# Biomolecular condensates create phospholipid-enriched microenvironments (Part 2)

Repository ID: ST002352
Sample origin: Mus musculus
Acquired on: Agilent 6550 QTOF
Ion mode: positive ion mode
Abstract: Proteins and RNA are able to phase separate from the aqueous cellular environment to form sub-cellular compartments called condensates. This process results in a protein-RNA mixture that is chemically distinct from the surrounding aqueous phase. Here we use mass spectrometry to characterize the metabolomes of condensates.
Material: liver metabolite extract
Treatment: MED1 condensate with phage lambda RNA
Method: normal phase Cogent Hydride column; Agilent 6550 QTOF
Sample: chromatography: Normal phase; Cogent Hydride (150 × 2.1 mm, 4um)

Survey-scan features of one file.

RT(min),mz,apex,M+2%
0.15,401.3,7.6e2,-
0.16,143.1,2.8e3,-
0.16,358.3,2.8e3,-
0.16,157.1,2.1e3,-
0.16,345.3,1.1e3,-
0.16,487.4,6.2e2,-
0.18,158.2,5.1e3,-
0.18,167.1,1.4e3,-
0.18,455.4,1.1e3,-
0.18,416.4,1.0e3,-
0.18,421.4,7.5e2,-
0.18,263.2,7.1e2,-
0.20,235.2,1.2e3,-
0.20,282.2,8.3e2,-
0.21,325.3,3.4e3,-
0.21,209.2,2.3e3,-
0.21,351.3,1.7e3,-
0.21,326.3,1.7e3,-
0.21,379.4,1.3e3,-
0.21,293.2,1.2e3,-
0.21,467.4,1.1e3,-
0.21,424.4,9.9e2,-
0.21,456.4,9.1e2,-
0.21,437.4,8.8e2,-
0.21,198.2,7.4e2,-
0.21,664.5,7.4e2,-
0.21,498.5,6.9e2,-
0.21,473.4,6.2e2,-
0.23,125.1,2.1e3,-
0.23,85.1,1.3e3,-
0.23,438.4,7.1e2,-
0.24,371.3,4.3e3,-
0.24,337.3,1.5e3,-
0.24,263.2,1.1e3,-
0.24,136.1,1.1e3,-
0.24,540.5,9.4e2,-
0.24,537.5,7.2e2,-
0.24,159.1,7.1e2,-
0.26,423.4,1.1e3,-
0.26,176.1,1.1e3,-
